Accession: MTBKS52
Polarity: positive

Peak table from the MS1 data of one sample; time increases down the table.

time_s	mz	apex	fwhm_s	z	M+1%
936	625.638	1.9e1	4	-	-
936	705.719	1.4e1	6	-	-
936	156.988	1.3e1	5	-	-
936	456.449	1.1e1	5	-	-
936	499.519	1.1e1	4	-	-
936	571.607	1.0e1	3	-	-
937	520.481	4.1e1	5	-	-
937	600.548	3.3e1	11	-	-
937	670.623	2.6e1	6	-	-
937	535.497	1.8e1	3	-	-
937	110.520	1.2e1	5	-	-
937	186.150	1.1e1	6	-	-
937	149.027	9.6e0	9	-	-
937	612.534	3.6e1	5	-	-
937	146.983	3.5e1	15	-	-
937	658.625	2.9e1	10	-	-
937	647.626	2.7e1	7	-	-
937	628.589	2.5e1	6	-	-
937	572.519	2.0e1	8	-	-
937	507.261	1.9e1	4	-	-
937	301.147	1.6e1	6	-	-
937	414.271	1.1e1	3	-	-
937	559.374	1.1e1	4	-	-
937	163.990	1.1e1	9	-	-
938	512.515	3.5e1	7	-	-
938	563.538	3.4e1	26	-	-
938	656.610	2.9e1	4	-	-
938	666.677	2.6e1	3	-	-
938	637.649	2.2e1	5	-	-
938	494.805	1.6e1	6	-	-
938	701.669	1.1e1	4	-	-
938	573.399	3.2e1	2	-	-
938	182.188	1.0e1	5	-	-
939	548.521	5.2e1	3	-	-
939	593.576	3.6e1	8	-	-
939	549.518	3.3e1	13	-	-
939	498.512	2.6e1	4	-	-
939	694.726	1.6e1	5	-	-
939	585.623	1.2e1	5	-	-
939	620.619	5.0e1	9	-	-
939	642.594	2.6e1	3	-	-
939	103.957	1.8e1	8	-	-
939	615.554	1.4e1	5	-	-
939	137.963	1.3e1	8	-	-
940	596.609	4.5e1	12	-	-
940	556.580	3.1e1	12	-	-
940	589.558	3.0e1	12	-	-
940	631.605	1.9e1	6	-	-
940	547.501	1.2e1	6	-	-
940	624.638	4.7e1	13	-	-
940	165.990	3.5e1	5	-	-
940	530.475	1.8e1	4	-	-
940	167.984	1.4e1	7	-	-
941	620.607	5.2e1	9	-	-
941	596.617	4.8e1	8	-	-
941	526.536	4.8e1	10	-	-
941	523.497	2.3e1	6	-	-
941	535.507	2.0e1	4	-	-
941	587.534	2.0e1	5	-	-
941	677.671	1.8e1	6	-	-
941	508.485	4.2e1	5	-	-
941	688.682	2.7e1	4	-	-
941	558.509	2.7e1	3	-	-
941	598.633	2.3e1	5	-	-
941	670.619	2.3e1	5	-	-
941	651.663	2.1e1	4	-	-
941	702.696	1.6e1	4	-	-
941	112.968	1.0e1	6	-	-
942	413.272	3.1e1	15	-	-
942	537.523	3.0e1	8	-	-
942	542.560	2.6e1	5	-	-
942	570.594	2.3e1	4	-	-
942	513.517	1.7e1	7	-	-
942	618.431	1.5e1	5	-	-
942	734.732	1.1e1	3	-	-
942	534.500	4.3e1	15	-	-
942	664.676	4.1e1	17	-	-
942	658.628	3.7e1	3	-	-
942	520.485	3.2e1	7	-	-
942	573.402	2.9e1	3	-	-
942	678.690	2.9e1	5	-	-
942	672.651	2.6e1	9	-	-
942	114.014	1.9e1	2	-	-
942	641.591	1.4e1	5	-	-
942	559.391	1.3e1	4	-	-
942	456.458	1.1e1	6	-	-
943	533.483	1.7e1	6	-	-
943	185.119	1.2e1	3	-	-
943	112.087	1.1e1	7	-	-
943	546.500	3.4e1	11	-	-
943	614.576	3.4e1	2	-	-
943	553.550	3.0e1	11	-	-
943	609.626	2.9e1	4	-	-
943	140.961	2.2e1	7	-	-
943	716.197	1.0e1	4	-	-
944	525.513	2.5e1	8	-	-
944	158.967	2.1e1	3	-	-
944	700.674	2.1e1	13	-	-
944	101.505	1.9e1	6	-	-
944	265.956	1.0e1	4	-	-
944	572.524	2.9e1	7	-	-
944	102.130	1.6e1	5	-	-
944	703.695	1.5e1	6	-	-
944	470.467	1.5e1	4	-	-
944	453.781	1.4e1	6	-	-
945	562.531	5.2e1	4	-	-
945	146.980	3.2e1	5	-	-
945	628.573	3.1e1	5	-	-
945	640.572	2.7e1	5	-	-
945	647.641	2.6e1	6	-	-
945	528.552	2.0e1	5	-	-
945	601.560	1.9e1	7	-	-
945	615.578	1.9e1	3	-	-
945	679.700	1.7e1	4	-	-
945	507.472	1.6e1	9	-	-
945	599.539	1.4e1	4	-	-
945	713.659	1.1e1	5	-	-
945	607.599	4.1e1	3	-	-
945	496.480	2.9e1	6	-	-
945	663.660	2.7e1	8	-	-
945	480.442	2.6e1	7	-	-
945	597.620	2.3e1	5	-	-
945	670.625	2.2e1	6	-	-
945	704.713	2.1e1	9	-	-
945	226.953	1.4e1	7	-	-
945	544.487	1.0e1	4	-	-
946	510.502	5.1e1	27	-	-
946	482.465	2.4e1	9	-	-
946	601.548	2.3e1	5	-	-
946	541.552	2.1e1	2	-	-
946	714.684	1.7e1	6	-	-
946	584.525	1.7e1	6	-	-
946	338.340	3.6e1	5	-	-
946	539.549	3.3e1	3	-	-
946	581.588	3.3e1	5	-	-
946	611.634	3.0e1	15	-	-
946	684.637	1.8e1	8	-	-
946	229.144	1.8e1	7	-	-
946	718.721	1.8e1	3	-	-
946	524.410	1.6e1	5	-	-
946	574.398	1.5e1	5	-	-
947	574.536	5.1e1	23	-	-
947	579.570	3.7e1	8	-	-
947	145.960	3.6e1	11	-	-
947	688.672	3.2e1	9	-	-
947	642.598	3.2e1	8	-	-
947	498.507	3.1e1	6	-	-
947	528.542	2.3e1	10	-	-
947	671.633	1.8e1	5	-	-
947	545.491	1.7e1	5	-	-
947	241.886	1.6e1	5	-	-
947	182.189	1.2e1	6	-	-
947	393.299	1.1e1	5	-	-
947	395.221	5.1e1	6	-	-
947	542.551	3.2e1	4	-	-
947	570.581	2.6e1	6	-	-
947	393.216	1.8e1	4	-	-
947	101.509	1.7e1	5	-	-
947	113.966	1.7e1	5	-	-
947	457.305	1.4e1	5	-	-
947	567.352	1.4e1	5	-	-
947	464.420	1.2e1	5	-	-
947	529.559	1.1e1	4	-	-
947	494.812	1.1e1	4	-	-
948	650.664	4.7e1	7	-	-
948	644.612	4.3e1	34	-	-
948	612.524	2.3e1	3	-	-
948	716.703	2.1e1	3	-	-
948	505.459	1.0e1	3	-	-
948	638.649	4.7e1	4	-	-
948	610.623	4.7e1	9	-	-
948	529.371	4.6e1	12	-	-
948	652.663	4.5e1	10	-	-
948	678.676	2.9e1	4	-	-
948	603.572	2.4e1	6	-	-
948	524.416	2.1e1	3	-	-
948	265.968	1.1e1	5	-	-
948	585.622	1.1e1	3	-	-
949	630.590	4.8e1	15	-	-
949	686.648	2.9e1	3	-	-
949	605.587	2.7e1	10	-	-
949	700.663	2.4e1	8	-	-
949	115.968	2.0e1	4	-	-
949	484.490	2.0e1	4	-	-
949	541.565	1.8e1	4	-	-
949	138.977	1.5e1	5	-	-
949	635.634	3.8e1	22	-	-
949	535.504	2.9e1	12	-	-
949	680.697	2.7e1	6	-	-
949	518.475	2.5e1	9	-	-
949	706.703	1.5e1	3	-	-
949	453.787	1.4e1	7	-	-
950	565.545	4.7e1	9	-	-
950	596.612	4.5e1	6	-	-
950	674.663	3.4e1	20	-	-
950	609.614	3.4e1	7	-	-
950	102.126	1.8e1	10	-	-
950	500.518	1.8e1	6	-	-
950	443.323	1.3e1	5	-	-
950	593.579	4.1e1	7	-	-
950	674.651	3.6e1	5	-	-
950	638.663	3.6e1	5	-	-
950	605.578	3.4e1	9	-	-
950	583.590	2.6e1	10	-	-
950	651.659	2.5e1	4	-	-
950	528.554	2.4e1	13	-	-
950	694.720	1.9e1	6	-	-
950	615.554	1.7e1	3	-	-
950	136.018	1.0e1	5	-	-
951	666.677	3.2e1	8	-	-
951	698.645	1.9e1	8	-	-
951	673.662	1.8e1	5	-	-
951	284.911	1.7e1	8	-	-
951	561.514	1.6e1	2	-	-
951	171.149	1.0e1	12	-	-
951	641.579	9.1e0	5	-	-
951	145.955	2.3e1	6	-	-
951	158.964	2.2e1	10	-	-
951	506.468	2.2e1	8	-	-
951	661.640	2.0e1	5	-	-
951	659.636	1.9e1	3	-	-
951	509.492	1.7e1	5	-	-
951	533.482	1.4e1	6	-	-
951	124.085	9.1e0	2	-	-
952	548.519	5.2e1	21	-	-
952	589.552	2.8e1	6	-	-
952	642.585	2.7e1	7	-	-
952	413.270	3.6e1	8	-	-
952	628.581	2.9e1	7	-	-
952	612.637	2.4e1	4	-	-
952	556.577	2.3e1	4	-	-
952	653.676	2.1e1	5	-	-
952	478.436	1.5e1	5	-	-
952	613.541	1.1e1	4	-	-
952	167.987	1.0e1	7	-	-
953	638.658	4.3e1	7	-	-
953	591.574	3.5e1	11	-	-
953	512.519	3.0e1	10	-	-
953	631.598	2.6e1	6	-	-
953	675.658	2.5e1	4	-	-
953	504.450	1.5e1	8	-	-
953	573.395	1.5e1	6	-	-
953	100.957	1.2e1	6	-	-
953	186.978	3.6e1	6	-	-
954	555.569	3.3e1	8	-	-
954	597.619	2.9e1	5	-	-
954	539.538	2.8e1	9	-	-
954	511.506	2.6e1	6	-	-
954	541.554	2.3e1	4	-	-
954	643.601	2.0e1	4	-	-
954	573.513	1.5e1	4	-	-
954	241.890	1.3e1	4	-	-
954	414.273	1.3e1	3	-	-
954	306.900	1.2e1	5	-	-
954	468.446	1.0e1	5	-	-
954	616.579	5.0e1	20	-	-
954	637.643	3.5e1	12	-	-
954	575.536	2.8e1	8	-	-
954	549.529	2.8e1	10	-	-
954	692.694	2.5e1	6	-	-
954	529.377	1.9e1	5	-	-
954	677.669	1.9e1	4	-	-
954	927.261	1.8e1	4	-	-
954	458.464	9.8e0	5	-	-
955	526.533	5.1e1	27	-	-
955	660.641	4.8e1	32	-	-
955	574.529	4.0e1	7	-	-
955	633.605	3.2e1	5	-	-
955	647.642	2.6e1	5	-	-
955	603.559	2.6e1	7	-	-
955	484.481	2.3e1	7	-	-
955	102.129	2.2e1	5	-	-
955	525.514	2.1e1	5	-	-
955	717.715	1.3e1	5	-	-
955	466.442	1.2e1	6	-	-
955	681.707	1.1e1	5	-	-
955	579.567	3.5e1	6	-	-
955	273.170	2.7e1	4	-	-
955	442.321	2.6e1	5	-	-
955	589.542	2.2e1	4	-	-
955	484.495	2.1e1	4	-	-
955	732.719	1.5e1	5	-	-
955	136.019	1.4e1	6	-	-
955	567.359	1.3e1	4	-	-
956	522.508	4.7e1	9	-	-
956	600.556	3.4e1	5	-	-
956	730.726	1.4e1	9	-	-
956	185.116	1.2e1	8	-	-
956	664.677	4.1e1	5	-	-
956	658.627	4.1e1	11	-	-
956	186.982	3.6e1	13	-	-
956	534.506	3.5e1	4	-	-
956	551.534	3.2e1	7	-	-
956	651.660	2.8e1	5	-	-
956	702.680	2.3e1	3	-	-
957	595.598	3.7e1	9	-	-
957	603.569	2.8e1	8	-	-
957	226.953	2.6e1	8	-	-
957	544.485	2.2e1	3	-	-
957	142.991	2.1e1	7	-	-
957	497.490	1.5e1	6	-	-
957	217.103	1.4e1	10	-	-
957	667.686	1.2e1	3	-	-
957	553.556	4.1e1	8	-	-
957	690.691	3.2e1	8	-	-
957	546.506	2.9e1	6	-	-
957	615.562	2.8e1	5	-	-
957	492.446	1.3e1	3	-	-
957	726.686	1.3e1	2	-	-
958	524.511	5.0e1	4	-	-
958	542.567	2.7e1	9	-	-
958	633.619	2.6e1	5	-	-
958	619.591	2.5e1	4	-	-
958	532.489	2.4e1	4	-	-
958	338.341	2.4e1	5	-	-
958	715.199	1.8e1	5	-	-
958	487.359	1.4e1	4	-	-
958	490.440	1.2e1	3	-	-
958	141.960	3.9e1	5	-	-
958	523.506	2.5e1	26	-	-
958	712.686	2.2e1	8	-	-
958	724.694	1.4e1	8	-	-
958	306.900	1.3e1	2	-	-
959	678.689	3.5e1	3	-	-
959	494.475	2.4e1	5	-	-
959	611.633	2.3e1	4	-	-
959	706.705	1.8e1	4	-	-
959	430.921	1.0e1	3	-	-
959	129.988	2.0e1	13	-	-
959	575.542	2.0e1	5	-	-
959	170.104	1.5e1	7	-	-
959	756.724	1.1e1	4	-	-
960	621.611	3.4e1	11	-	-
960	508.491	3.2e1	7	-	-
960	226.956	2.3e1	3	-	-
960	215.124	2.2e1	4	-	-
960	165.993	9.1e0	5	-	-
960	338.335	2.5e1	3	-	-
960	684.641	1.9e1	4	-	-
960	398.294	1.8e1	4	-	-
960	383.273	1.7e1	6	-	-
960	514.527	1.7e1	4	-	-
960	469.451	9.1e0	7	-	-
961	584.607	2.4e1	7	-	-
961	544.492	2.3e1	8	-	-
961	470.468	2.1e1	5	-	-
961	142.987	1.8e1	9	-	-
961	662.658	4.6e1	12	-	-
961	506.466	2.8e1	6	-	-
961	700.686	2.5e1	6	1	56
961	656.614	2.5e1	4	-	-
961	518.467	2.3e1	7	-	-
961	673.627	1.3e1	4	-	-
961	821.562	1.1e1	4	-	-
961	304.972	1.0e1	7	-	-
962	602.563	4.7e1	27	-	-
962	664.664	4.1e1	5	-	-
962	577.545	3.5e1	15	-	-
962	649.642	3.4e1	8	-	-
962	670.618	2.9e1	4	-	-
962	726.693	2.0e1	10	-	-
962	509.492	1.5e1	7	-	-
962	486.497	1.3e1	9	-	-
962	112.084	1.0e1	7	-	-
962	499.510	1.0e1	3	-	-
962	111.520	5.0e1	13	-	-
962	674.661	4.8e1	6	-	-
962	676.667	4.5e1	7	1	68
962	560.520	3.8e1	27	-	-
962	555.573	2.7e1	7	-	-
962	631.599	2.7e1	10	-	-
962	642.590	2.7e1	4	-	-
962	600.546	2.6e1	5	-	-
962	611.622	2.4e1	3	-	-
962	927.248	1.5e1	6	-	-
962	182.194	1.4e1	4	-	-
962	399.300	1.3e1	6	-	-
962	115.962	1.2e1	5	-	-
962	393.299	1.1e1	6	-	-
963	650.661	5.1e1	11	1	54
963	610.629	5.1e1	18	-	-
963	637.653	3.2e1	7	-	-
963	546.497	3.1e1	7	-	-
963	572.519	2.9e1	14	-	-
963	645.610	2.5e1	8	-	-
963	702.689	2.4e1	6	-	-
963	494.467	1.9e1	8	-	-
963	515.365	1.7e1	4	-	-
963	593.597	3.6e1	4	-	-
963	628.589	3.1e1	14	-	-
963	575.535	2.7e1	10	-	-
963	619.613	2.6e1	4	-	-
963	136.025	1.5e1	7	-	-
964	658.624	4.0e1	8	-	-
964	635.636	3.5e1	20	-	-
964	704.703	3.1e1	10	-	-
964	513.521	1.7e1	5	-	-
965	524.516	5.2e1	22	-	-
965	602.577	5.1e1	3	-	-
965	674.655	4.3e1	8	-	-
